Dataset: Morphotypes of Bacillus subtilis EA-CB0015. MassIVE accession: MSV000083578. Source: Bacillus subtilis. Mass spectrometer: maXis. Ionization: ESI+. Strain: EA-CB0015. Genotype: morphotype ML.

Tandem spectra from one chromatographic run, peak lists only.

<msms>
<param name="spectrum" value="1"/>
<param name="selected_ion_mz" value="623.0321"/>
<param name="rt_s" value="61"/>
<mz>248.9795 264.9244 269.9591 270.9814 290.9238 329.9875 331.9465 351.9740 356.9490 371.9708 391.9821 393.9619 395.9742 396.9462 413.9791 415.9749 416.9705 455.9892 468.9908 475.9928 477.9904 479.0038 539.9229 540.0055 541.0155 558.0217 559.0278 623.0316</mz>
<I>5 4 4 4 4 3 7 5 3 5 4 10 3 3 12 10 3 16 4 11 40 9 9 95 16 34 4 100</I>
</msms>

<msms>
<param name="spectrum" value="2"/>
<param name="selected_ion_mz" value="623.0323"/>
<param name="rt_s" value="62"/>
<mz>125.9939 269.9382 289.9442 290.9286 291.9369 311.9500 329.9615 331.9531 349.9654 351.9602 353.9555 393.9702 395.9632 413.9782 415.9734 455.9880 457.9814 475.9939 477.9889 478.9912 540.0071 541.0122 558.0176 623.0332</mz>
<I>4 4 5 5 4 4 4 12 4 9 7 18 4 15 15 20 4 22 41 6 93 12 30 100</I>
</msms>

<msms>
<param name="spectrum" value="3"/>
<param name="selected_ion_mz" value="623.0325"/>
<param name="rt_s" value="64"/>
<mz>125.9927 269.9360 289.9430 290.9297 329.9583 331.9536 351.9590 352.9455 353.9565 373.9644 391.9750 393.9699 395.9675 413.9762 415.9721 455.9878 457.9864 475.9927 477.9894 478.9911 540.0060 541.0110 558.0154 559.0210 623.0320</mz>
<I>5 5 6 4 4 11 10 3 5 4 4 20 5 14 14 21 4 21 38 4 97 10 29 4 100</I>
</msms>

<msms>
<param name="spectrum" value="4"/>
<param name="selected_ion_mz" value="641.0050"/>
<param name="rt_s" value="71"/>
<mz>186.1243 188.1113 197.1624 210.0117 212.1364 226.1231 240.1312 254.0466 261.0573 303.0919 335.0388 382.9510 430.1465 442.1427 519.2383 527.8697 537.9905 583.0474 601.8370 602.0280 603.0250 622.0379 641.0013</mz>
<I>10 12 10 12 11 9 10 11 11 11 10 11 10 12 12 10 9 11 12 100 28 15 21</I>
</msms>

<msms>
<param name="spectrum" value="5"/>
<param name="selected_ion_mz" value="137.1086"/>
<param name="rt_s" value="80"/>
<mz>108.0692 109.0825 123.0841 135.0967 137.1093</mz>
<I>6 6 5 5 100</I>
</msms>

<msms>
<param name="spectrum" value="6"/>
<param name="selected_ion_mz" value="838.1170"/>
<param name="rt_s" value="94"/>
<mz>144.0825 145.0835 188.0736 208.0730 217.0967 218.1068 249.0714 306.0670 307.1303 333.0517 342.0878 343.1059 385.1785 415.9861 448.1740 477.9751 497.0172 522.9317 532.0207 600.2340 622.0299 623.0283 643.9453 644.0105 645.0350 752.8900 757.1951</mz>
<I>32 7 4 3 25 3 4 3 3 3 3 3 3 4 5 5 4 3 4 3 100 16 4 37 3 4 4</I>
</msms>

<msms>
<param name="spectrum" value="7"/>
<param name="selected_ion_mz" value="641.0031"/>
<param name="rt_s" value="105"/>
<mz>154.0975 155.0988 155.1224 213.0916 275.0087 339.1712 377.0301 387.1571 390.1110 437.1047 455.9876 458.0672 476.1491 523.1418 524.8716 582.0250 586.8305 602.0220 603.0249 619.9568 637.9930 641.0045</mz>
<I>8 7 5 5 8 5 6 5 7 6 6 6 6 5 7 15 6 100 10 9 9 8</I>
</msms>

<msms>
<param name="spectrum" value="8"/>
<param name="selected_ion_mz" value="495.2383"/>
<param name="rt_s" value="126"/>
<mz>116.0760 120.0820 128.1065 136.0715 142.1216 152.0884 157.0587 166.0845 169.1004 185.0549 187.0954 188.1117 222.1647 224.0669 227.1138 229.1393 231.0622 234.1113 259.0333 259.1175 260.1176 261.1092 261.1417 271.0154 317.0950 330.1275 458.2224 493.2254</mz>
<I>15 7 6 6 6 9 7 6 6 7 7 10 6 6 9 6 9 7 6 100 17 6 7 7 6 7 6 6</I>
</msms>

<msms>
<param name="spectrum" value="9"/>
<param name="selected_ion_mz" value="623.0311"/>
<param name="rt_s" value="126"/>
<mz>125.9924 245.9362 269.9369 287.9464 289.9433 290.9257 291.9377 329.9572 331.9529 349.9656 351.9597 352.9452 353.9554 373.9635 393.9709 395.9666 413.9752 415.9731 455.9872 457.9843 475.9936 477.9886 478.9889 540.0061 541.0079 558.0169 559.0216 623.0320</mz>
<I>4 3 5 5 9 5 4 5 13 5 10 4 5 5 25 5 17 15 20 7 26 44 5 100 13 39 4 93</I>
</msms>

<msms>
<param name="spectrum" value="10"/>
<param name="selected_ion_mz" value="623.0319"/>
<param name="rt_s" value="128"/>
<mz>125.9917 269.9360 287.9475 289.9419 290.9272 311.9451 329.9563 331.9538 333.9495 351.9598 352.9457 353.9571 373.9645 391.9769 393.9708 395.9657 413.9768 415.9737 455.9873 457.9838 475.9932 477.9889 478.9891 540.0058 541.0070 558.0176 559.0190 623.0319</mz>
<I>4 4 4 8 5 4 4 12 4 8 3 5 4 4 26 5 17 15 19 6 24 38 5 100 11 33 4 90</I>
</msms>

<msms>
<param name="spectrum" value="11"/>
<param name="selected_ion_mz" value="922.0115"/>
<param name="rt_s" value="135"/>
<mz>130.1064 202.9910 251.0174 288.1886 301.0745 302.0796 303.0738 319.0769 409.2137 432.3145 451.2358 452.2643 484.1873 494.2495 510.4781 517.2944 530.0425 565.8828 565.9763 626.1921 677.9860 708.2358 749.1731 771.0555 790.0042 826.2670 851.1595 922.0139</mz>
<I>2 2 2 2 17 4 2 2 2 2 2 2 2 2 2 2 2 2 2 2 3 2 2 2 2 2 2 100</I>
</msms>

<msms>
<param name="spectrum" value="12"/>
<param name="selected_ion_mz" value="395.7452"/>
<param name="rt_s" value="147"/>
<mz>126.0559 129.1061 136.0730 141.1039 147.1110 156.0758 166.0899 167.1178 169.0955 183.1495 194.1157 195.1092 197.1279 213.1213 222.1183 226.1522 229.1542 230.1646 237.1187 239.0999 244.1657 245.1719 266.1504 284.1574 309.1916 315.2039 326.2119 337.1779</mz>
<I>8 10 10 41 10 16 8 11 59 27 7 14 8 11 8 10 40 7 7 7 100 14 18 7 11 15 32 19</I>
</msms>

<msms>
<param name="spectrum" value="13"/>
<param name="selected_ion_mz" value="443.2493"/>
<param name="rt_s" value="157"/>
<mz>102.0578 110.0709 116.0736 120.0809 129.1034 130.0882 132.1053 136.0780 169.0936 173.0925 183.1494 185.0935 187.1087 188.0688 195.1507 199.0630 199.1096 201.1282 212.1336 215.1354 217.0933 219.1253 229.1551 230.1550 231.1632 240.1266 254.1024 267.1382</mz>
<I>5 7 4 10 12 4 4 6 5 4 11 10 10 12 4 6 4 8 4 7 6 5 100 12 4 5 4 6</I>
</msms>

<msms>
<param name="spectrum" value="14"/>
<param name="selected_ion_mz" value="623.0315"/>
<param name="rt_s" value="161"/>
<mz>125.9933 269.9383 287.9488 289.9421 290.9267 291.9398 329.9580 331.9528 333.9492 349.9640 351.9591 353.9555 354.9426 373.9640 393.9695 395.9638 413.9763 415.9721 455.9879 457.9847 475.9926 477.9888 478.9876 540.0060 541.0085 558.0167 559.0139 623.0328</mz>
<I>4 4 4 6 4 4 4 14 4 4 8 4 4 5 25 3 16 17 21 6 24 36 4 100 12 34 4 89</I>
</msms>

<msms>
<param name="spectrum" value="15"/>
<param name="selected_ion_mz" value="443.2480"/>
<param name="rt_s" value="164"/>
<mz>110.0733 120.0809 129.1011 155.0819 156.1400 159.0910 166.0916 168.0589 168.1149 169.0984 177.1121 183.1527 184.1488 185.0893 186.1245 196.0602 196.1284 201.1195 213.0836 215.1014 215.1387 216.1312 223.1577 229.1551 230.1440 241.0605 267.1351 357.1806</mz>
<I>9 8 8 8 15 9 5 4 8 6 5 7 4 6 8 5 6 5 7 8 11 6 5 100 11 4 7 6</I>
</msms>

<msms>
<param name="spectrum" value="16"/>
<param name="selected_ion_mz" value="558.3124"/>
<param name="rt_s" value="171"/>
<mz>102.0564 110.0735 129.1018 145.0622 155.0826 159.0934 166.0875 186.1338 187.1411 188.0742 197.1287 201.1338 215.1406 216.1392 217.1163 218.1228 221.1269 227.0745 229.1164 229.1539 230.1506 243.1335 244.1348 245.1140 247.1139 270.1083 283.1768 301.1499</mz>
<I>9 8 9 7 7 18 11 8 11 9 8 11 41 8 100 10 9 8 8 15 8 54 9 14 14 10 12 8</I>
</msms>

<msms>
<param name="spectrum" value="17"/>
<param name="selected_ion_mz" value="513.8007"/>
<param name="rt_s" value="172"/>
<mz>129.1025 143.1208 155.1165 169.1338 171.1139 173.1322 197.1036 197.1278 212.1384 215.1354 226.1547 228.1403 229.1584 230.1534 240.1345 253.1685 254.1489 255.1587 272.1606 296.1728 325.2231 326.2016 343.2316 353.2234 393.2236 410.2491 460.2518 511.2596</mz>
<I>14 14 25 45 57 37 19 28 20 17 31 28 28 21 25 16 100 18 47 22 35 14 12 15 33 15 40 15</I>
</msms>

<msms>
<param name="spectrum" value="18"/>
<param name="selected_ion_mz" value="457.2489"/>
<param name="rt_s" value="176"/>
<mz>116.0711 127.0877 129.1004 136.0743 141.1031 156.0750 171.1082 178.0865 183.1484 185.0932 185.1686 195.1115 201.1267 211.1128 211.1455 213.0879 215.1071 215.1441 229.1225 229.1533 230.1497 247.1156 263.1393 266.1778 281.1476 295.1645 344.1692 360.1946</mz>
<I>9 11 12 30 9 11 12 32 19 16 29 15 24 11 10 14 10 14 25 100 17 13 83 11 15 9 10 54</I>
</msms>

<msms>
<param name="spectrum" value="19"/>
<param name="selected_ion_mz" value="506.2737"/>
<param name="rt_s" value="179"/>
<mz>116.0731 120.0807 126.0557 167.1148 169.1368 184.1115 187.1414 195.1137 197.1289 198.1317 199.1449 211.1062 213.1250 215.1351 226.1176 229.1568 247.1132 261.1465 263.1428 264.1466 294.1823 310.1781 311.1788 312.1699 395.1592 407.1658 407.2274 408.2314</mz>
<I>8 8 11 9 24 5 8 23 29 9 9 7 95 11 9 6 5 5 15 8 16 100 17 5 5 6 57 23</I>
</msms>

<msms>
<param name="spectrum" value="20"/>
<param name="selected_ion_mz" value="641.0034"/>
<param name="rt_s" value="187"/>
<mz>110.0744 143.1197 171.1159 183.1578 197.1366 203.1039 215.1377 226.0860 244.1694 252.1279 270.1776 282.1854 297.1552 311.1713 312.1776 315.1747 316.1724 328.1877 329.1792 356.2340 382.2440 400.2523 410.2429 428.2530 429.2443 540.0209 602.0272 603.0244</mz>
<I>11 12 17 10 8 28 100 9 11 8 11 10 17 31 9 25 11 13 26 8 19 22 28 30 13 8 29 9</I>
</msms>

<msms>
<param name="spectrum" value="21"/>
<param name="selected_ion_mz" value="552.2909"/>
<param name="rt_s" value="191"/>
<mz>120.0823 147.1150 169.0988 183.1503 186.1246 187.1080 204.1344 211.1445 214.1199 215.1029 217.0955 235.1094 262.1203 263.1062 283.1384 301.1499 316.1646 319.1611 320.1624 326.1705 377.1448 383.1949 401.1999 432.2471 476.2135 511.2862 529.2960 530.2974</mz>
<I>73 13 16 26 23 42 65 18 11 51 21 40 42 22 11 13 13 100 15 18 28 17 12 29 18 11 100 27</I>
</msms>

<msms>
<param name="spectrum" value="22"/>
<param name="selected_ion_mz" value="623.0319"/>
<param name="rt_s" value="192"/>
<mz>125.9937 247.9336 269.9368 287.9475 289.9440 290.9293 291.9392 329.9568 331.9544 333.9478 351.9603 353.9577 373.9644 393.9702 395.9687 411.9798 413.9765 415.9710 455.9867 457.9834 475.9943 477.9893 478.9902 540.0063 541.0076 558.0166 559.0193 623.0327</mz>
<I>4 4 5 4 7 5 5 3 12 4 9 5 4 28 5 3 14 15 21 6 24 41 5 100 13 35 4 89</I>
</msms>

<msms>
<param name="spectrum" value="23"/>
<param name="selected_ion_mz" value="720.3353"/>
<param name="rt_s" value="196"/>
<mz>125.0730 131.0728 145.0611 175.0623 183.1099 193.0860 212.1097 214.0823 215.0978 232.0933 256.1263 256.1438 284.1383 285.1405 341.1621 410.1760 415.1983 428.1610 428.1944 512.2049 515.1895 533.2322 534.2248 604.3707 680.3087 681.3246 717.4850 718.3493</mz>
<I>19 9 17 9 10 19 11 30 10 27 23 27 77 26 27 15 12 13 22 31 9 100 31 8 10 11 10 9</I>
</msms>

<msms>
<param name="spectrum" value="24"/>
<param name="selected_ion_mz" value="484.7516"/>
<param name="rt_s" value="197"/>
<mz>110.0738 129.1072 169.0953 183.1239 183.1513 188.0739 189.0756 195.0864 200.1482 205.0993 206.0984 213.0904 227.1173 255.1097 256.1435 272.1364 273.1306 284.1259 302.1492 303.1528 352.1641 369.1964 370.1895 380.1437 395.1999 412.2307 423.2009 440.2244</mz>
<I>3 3 3 12 3 13 3 3 4 20 6 4 10 12 6 33 3 3 100 12 3 6 3 4 5 5 3 14</I>
</msms>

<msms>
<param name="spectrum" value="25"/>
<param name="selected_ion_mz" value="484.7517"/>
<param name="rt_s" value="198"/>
<mz>110.0742 112.0874 159.1016 166.0860 183.1553 188.0729 197.0992 199.1134 205.0999 213.0831 227.1176 255.1088 272.1349 283.1471 284.1263 302.1483 303.1529 304.1612 311.1386 326.1879 369.1810 369.2083 395.2020 397.1808 412.2323 415.2359 423.2068 440.2176</mz>
<I>9 7 7 9 11 21 10 8 27 12 36 31 52 17 9 100 30 8 7 9 13 12 8 7 14 7 9 13</I>
</msms>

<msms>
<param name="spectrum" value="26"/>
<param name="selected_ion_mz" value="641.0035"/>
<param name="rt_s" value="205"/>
<mz>124.0441 156.0833 202.0897 204.9742 213.0813 227.1728 229.1581 259.1155 263.1371 298.1780 310.1136 322.1852 329.1829 331.0791 332.0971 370.2466 378.1769 416.2531 423.1041 435.1234 486.2707 528.2794 539.9997 562.0220 581.9859 602.0237 603.0131 604.0422</mz>
<I>7 6 7 6 8 7 7 6 9 6 8 11 7 7 7 6 12 9 6 7 6 10 7 9 7 100 11 7</I>
</msms>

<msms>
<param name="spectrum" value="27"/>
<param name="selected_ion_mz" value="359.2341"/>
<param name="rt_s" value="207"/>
<mz>96.0838 97.0855 129.1009 137.1008 166.1646 180.1087 195.1146 209.1608 211.1476 213.0937 237.1514 246.1526 247.1544 255.1116 280.7035 283.1370 284.6854 293.1913 293.6843 294.1885 294.6862 298.1404 322.2468 341.2271 342.1961 350.2305 350.7283 359.2330</mz>
<I>8 2 2 2 2 2 3 2 3 2 6 3 2 2 3 2 3 3 10 3 2 2 2 2 2 19 10 100</I>
</msms>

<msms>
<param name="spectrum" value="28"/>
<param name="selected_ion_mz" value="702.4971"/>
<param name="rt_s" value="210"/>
<mz>136.0734 141.1053 152.0693 173.0915 180.1085 183.1497 185.1002 200.0676 200.1799 213.1613 217.1245 220.0982 255.1369 280.0016 281.1417 283.1463 284.1358 386.1700 405.2221 472.2318 475.2265 512.1826 550.1929 591.2877 602.0337 611.9250 644.0095 702.4946</mz>
<I>14 14 14 14 13 13 12 15 25 21 22 13 22 12 13 17 17 19 13 13 13 13 15 16 27 14 48 100</I>
</msms>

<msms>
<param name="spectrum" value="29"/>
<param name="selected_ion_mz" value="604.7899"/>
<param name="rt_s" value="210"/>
<mz>188.0701 205.0983 206.1003 213.1165 256.1472 283.1443 284.1422 302.1057 302.1498 303.1529 304.1505 415.2352 440.2222 495.1790 512.2118</mz>
<I>6 7 3 2 3 3 4 4 100 22 2 3 2 4 13</I>
</msms>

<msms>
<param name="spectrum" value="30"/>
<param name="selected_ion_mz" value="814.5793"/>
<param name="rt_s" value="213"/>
<mz>814.5786</mz>
<I>100</I>
</msms>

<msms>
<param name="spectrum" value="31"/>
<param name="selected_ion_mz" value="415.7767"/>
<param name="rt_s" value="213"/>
<mz>96.0792 114.0506 114.0911 142.0312 181.0672 188.0789 198.0186 215.1103 229.1615 237.1472 254.9115 266.1216 278.1149 294.6904 322.2637 323.2408 331.2243 341.7206 350.2244 351.1494 357.1869 368.1807 377.2210 378.2091 406.7752 407.7936 414.1239 415.7743</mz>
<I>4 3 5 3 3 3 3 3 5 9 3 4 3 5 4 4 4 3 5 3 3 4 3 5 3 3 3 100</I>
</msms>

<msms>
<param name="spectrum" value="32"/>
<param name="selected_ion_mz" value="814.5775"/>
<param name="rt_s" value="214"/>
<mz>105.0572 176.0664 235.1256 243.1166 355.0930 356.1079 415.2438 478.2736 485.2251 570.1195 587.1826 622.0274 708.1459 793.6097 814.5774</mz>
<I>1 1 1 1 1 1 1 1 1 1 1 1 1 1 100</I>
</msms>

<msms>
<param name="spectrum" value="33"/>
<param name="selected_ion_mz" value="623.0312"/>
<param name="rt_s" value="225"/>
<mz>125.9927 269.9355 287.9484 289.9428 290.9275 291.9383 311.9486 329.9570 331.9527 351.9595 352.9416 353.9552 373.9650 393.9700 395.9637 413.9767 415.9722 455.9861 457.9820 475.9935 477.9896 478.9857 540.0059 541.0075 558.0169 559.0187 623.0312</mz>
<I>4 4 4 8 5 4 4 4 13 8 3 6 4 22 4 16 14 24 6 22 40 4 100 11 33 4 89</I>
</msms>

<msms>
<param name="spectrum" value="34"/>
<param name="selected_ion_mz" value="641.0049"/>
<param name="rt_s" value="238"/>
<mz>142.1230 183.0309 239.0638 263.1325 264.1610 281.9336 289.9525 305.1637 342.9747 351.9546 375.9528 383.1888 455.9967 458.8044 496.9242 517.9390 518.0252 530.2409 540.0052 541.0029 541.9963 545.2434 579.8708 601.9492 602.0226 603.0289</mz>
<I>6 5 6 10 8 5 6 6 6 6 6 6 10 7 6 6 6 6 8 8 6 5 6 6 100 16</I>
</msms>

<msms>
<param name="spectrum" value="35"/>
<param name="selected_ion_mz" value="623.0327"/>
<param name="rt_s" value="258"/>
<mz>245.9388 269.9363 287.9479 289.9435 290.9260 291.9375 329.9583 331.9533 333.9507 351.9601 353.9573 371.9674 373.9616 391.9739 393.9696 395.9654 413.9759 415.9714 455.9869 457.9836 475.9940 477.9895 478.9904 540.0059 541.0095 558.0156 559.0211 623.0325</mz>
<I>4 5 4 7 5 4 5 13 5 10 6 3 4 4 22 4 16 16 22 8 24 43 5 100 14 34 4 95</I>
</msms>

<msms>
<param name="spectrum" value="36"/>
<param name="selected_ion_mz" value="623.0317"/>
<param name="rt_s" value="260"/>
<mz>125.9919 204.9758 287.9474 289.9425 290.9260 291.9392 329.9581 331.9547 333.9515 349.9618 351.9605 353.9561 373.9609 393.9696 395.9665 413.9771 415.9731 455.9884 457.9837 475.9926 477.9890 478.9893 540.0063 541.0093 558.0183 559.0225 623.0322</mz>
<I>3 4 4 8 4 4 4 12 3 4 10 7 4 23 4 13 16 19 7 25 38 6 100 12 30 5 84</I>
</msms>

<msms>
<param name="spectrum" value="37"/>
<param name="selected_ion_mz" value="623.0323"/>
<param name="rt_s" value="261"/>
<mz>204.9752 245.9379 269.9362 287.9468 289.9415 290.9283 309.9510 311.9482 329.9583 331.9536 333.9481 351.9594 353.9529 373.9639 393.9706 395.9674 413.9767 415.9721 455.9872 457.9833 475.9936 477.9892 478.9863 540.0061 541.0107 558.0170 559.0215 623.0322</mz>
<I>3 4 5 5 7 5 3 4 5 12 4 10 5 4 24 5 16 14 22 7 26 42 6 100 13 34 4 91</I>
</msms>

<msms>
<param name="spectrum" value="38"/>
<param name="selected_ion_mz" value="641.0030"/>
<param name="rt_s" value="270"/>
<mz>125.9912 244.9694 267.0859 289.1286 444.0268 455.9774 458.8842 481.7049 496.9426 503.9790 518.0012 518.5683 527.1406 540.0008 572.9758 582.0110 601.9294 602.0202 622.0233 641.0108</mz>
<I>12 10 12 12 16 14 11 11 10 12 12 11 15 19 10 31 11 100 10 28</I>
</msms>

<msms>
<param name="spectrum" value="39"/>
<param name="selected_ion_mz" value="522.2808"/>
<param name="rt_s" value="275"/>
<mz>101.0741 119.0501 136.0765 167.0822 182.0811 184.0745 184.1048 184.2060 185.2112 191.0814 209.0931 209.1913 210.1951 212.1030 226.0818 233.0920 250.1220 261.0928 271.2407 278.1148 295.2381 299.1318 313.2493 316.1597 323.1408 375.1257 392.1543 409.1812</mz>
<I>10 12 100 16 9 8 10 46 10 8 8 26 8 23 7 20 16 7 9 20 11 17 18 12 11 12 9 10</I>
</msms>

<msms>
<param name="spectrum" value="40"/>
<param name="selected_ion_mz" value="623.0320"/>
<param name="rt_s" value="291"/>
<mz>125.9920 269.9374 287.9446 289.9433 290.9282 291.9404 309.9548 329.9576 331.9535 333.9509 349.9621 351.9605 353.9539 373.9643 393.9712 395.9654 413.9759 415.9740 455.9883 457.9851 475.9936 477.9895 478.9881 540.0058 541.0076 558.0165 559.0198 623.0322</mz>
<I>4 5 4 8 5 6 4 5 14 4 4 10 7 5 27 4 17 15 20 7 26 38 5 100 11 36 5 90</I>
</msms>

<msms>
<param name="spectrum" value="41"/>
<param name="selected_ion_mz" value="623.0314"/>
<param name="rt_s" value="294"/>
<mz>125.9934 269.9387 287.9494 289.9428 290.9286 291.9377 329.9581 331.9538 333.9489 351.9615 352.9467 353.9542 371.9706 373.9631 393.9690 395.9660 413.9766 415.9706 455.9882 457.9862 475.9923 477.9887 478.9931 540.0060 541.0091 558.0156 559.0211 623.0317</mz>
<I>4 4 5 8 4 4 4 14 5 10 4 5 4 5 24 4 15 14 21 7 25 41 4 100 15 40 5 98</I>
</msms>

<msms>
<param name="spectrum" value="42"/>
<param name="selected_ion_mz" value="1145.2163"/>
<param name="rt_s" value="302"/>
<mz>159.0939 183.1494 213.0884 242.0606 245.0565 245.0924 246.0908 247.1129 262.1210 263.1221 268.1732 275.1013 316.1647 317.1722 331.1378 355.2017 374.1743 375.2005 383.1892 400.1854 474.2543 495.2141 502.2360 503.2455 573.2797 577.2809 622.0212 973.9443</mz>
<I>100 25 38 10 9 48 9 9 59 12 9 26 16 11 10 12 28 13 12 17 15 9 41 12 14 16 15 9</I>
</msms>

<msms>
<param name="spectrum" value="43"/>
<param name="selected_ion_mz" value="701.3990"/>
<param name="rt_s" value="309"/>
<mz>102.0581 115.0875 169.1333 187.1439 198.1245 201.1268 213.0864 226.1185 226.2173 227.1195 227.2185 231.0983 244.1278 309.1513 327.1676 328.2451 329.2533 330.1647 338.2306 350.2052 356.2411 357.2445 470.3224 523.7803 558.2845 575.3178 644.0072 701.4013</mz>
<I>23 46 8 11 24 6 6 100 30 7 7 21 7 14 13 26 6 8 7 6 34 7 6 6 8 12 14 6</I>
</msms>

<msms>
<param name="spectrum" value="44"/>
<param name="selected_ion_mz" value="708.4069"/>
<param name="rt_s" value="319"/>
<mz>102.0580 115.0880 116.0751 169.1321 185.0915 187.1451 198.1240 201.1259 213.0901 223.2086 226.1185 227.1210 231.0982 240.2317 244.1263 283.1422 309.1560 327.1673 330.1689 342.2616 352.2493 370.2570 371.2580 484.3263 558.2863 575.3210 607.3107 708.4107</mz>
<I>29 58 7 10 11 11 31 7 8 7 100 12 24 26 11 8 11 19 8 28 8 42 10 7 12 11 6 8</I>
</msms>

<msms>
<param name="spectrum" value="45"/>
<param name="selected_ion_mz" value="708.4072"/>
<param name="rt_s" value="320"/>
<mz>102.0570 115.0874 169.1323 187.1449 198.1239 199.1253 201.1239 215.1371 223.2086 226.1199 227.1255 231.0990 232.1034 240.2322 241.2394 309.1561 327.1657 330.1647 342.2637 343.2021 370.2567 371.2645 558.2885 575.3221 583.3983 590.2888 607.3000 708.4081</mz>
<I>30 46 6 12 22 5 5 6 6 100 9 24 5 32 5 11 16 7 29 5 42 7 13 9 6 5 5 9</I>
</msms>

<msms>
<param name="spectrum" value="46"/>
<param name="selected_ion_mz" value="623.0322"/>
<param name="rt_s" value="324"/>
<mz>269.9373 287.9468 289.9417 290.9295 291.9375 292.9255 311.9459 329.9558 331.9525 333.9484 349.9643 351.9594 353.9550 373.9639 391.9730 393.9699 395.9680 413.9762 415.9726 455.9871 457.9838 475.9919 477.9893 540.0063 541.0096 558.0171 559.0173 623.0314</mz>
<I>4 5 10 5 5 5 4 5 15 5 4 8 7 5 4 26 4 22 17 22 8 26 45 100 12 37 4 86</I>
</msms>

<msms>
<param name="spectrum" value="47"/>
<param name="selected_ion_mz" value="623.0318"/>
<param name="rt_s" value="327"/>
<mz>204.9722 269.9363 274.9353 287.9467 289.9435 290.9249 291.9376 329.9598 331.9526 351.9600 353.9536 371.9679 373.9651 391.9749 393.9700 395.9634 413.9758 415.9734 455.9875 457.9827 475.9944 477.9890 478.9863 540.0056 541.0095 558.0179 559.0238 623.0322</mz>
<I>4 5 4 5 8 4 5 5 12 10 4 4 4 4 27 4 16 15 18 6 18 42 6 100 14 32 5 81</I>
</msms>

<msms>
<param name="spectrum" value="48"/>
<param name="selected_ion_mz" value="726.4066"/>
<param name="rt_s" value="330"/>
<mz>102.0586 115.0873 172.0570 187.1421 198.1260 208.1086 226.1155 227.1276 231.0994 237.2279 254.2449 255.2626 339.2590 356.2820 357.2804 384.2712 406.2481 437.2022 462.3274 520.3314 521.3384 526.7606 535.2751 590.7852 622.0460 644.0207 718.3879 726.4013</mz>
<I>68 100 11 18 14 9 51 8 10 16 68 8 9 41 15 54 8 11 8 34 8 17 12 8 10 9 10 27</I>
</msms>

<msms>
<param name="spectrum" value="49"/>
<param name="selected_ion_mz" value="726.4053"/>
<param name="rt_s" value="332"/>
<mz>102.0571 115.0878 144.0641 171.0842 187.1401 198.1257 226.1189 227.1192 230.1152 237.2220 254.2463 272.2570 327.1617 338.2672 356.2783 357.2783 366.2618 384.2718 385.2762 520.3392 521.3426 526.7510 534.7691 535.2703 599.2993 717.9124 718.3924 726.4132</mz>
<I>53 71 7 10 9 9 100 11 7 16 39 7 8 8 25 11 8 49 21 22 9 11 18 11 6 6 8 36</I>
</msms>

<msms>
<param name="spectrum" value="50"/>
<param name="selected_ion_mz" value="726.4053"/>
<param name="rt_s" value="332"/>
<mz>102.0583 115.0873 116.0934 187.1442 195.0788 198.1265 201.1273 226.1194 227.1215 237.2141 254.2478 255.2498 272.2582 327.1633 338.2663 356.2798 384.2743 385.2758 480.3487 520.3331 521.3372 526.2660 526.7535 534.7751 535.2849 542.7399 622.0431 726.4052</mz>
<I>51 100 11 27 9 10 9 79 11 18 44 8 14 9 15 34 47 19 9 27 14 13 8 21 13 8 10 47</I>
</msms>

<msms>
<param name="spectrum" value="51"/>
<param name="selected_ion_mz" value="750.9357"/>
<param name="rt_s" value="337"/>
<mz>101.0683 102.0127 115.0889 124.1126 140.1067 167.0269 185.0914 185.1297 198.1221 199.1310 226.1181 227.1158 244.1304 254.2523 281.1727 282.1397 309.1543 310.1519 326.1885 327.1687 356.2744 429.7174 537.2850 558.2678 559.3062 579.8627 713.9674 750.9306</mz>
<I>9 6 15 7 7 5 7 40 28 5 100 6 5 5 5 6 13 5 5 31 6 5 6 5 7 7 5 7</I>
</msms>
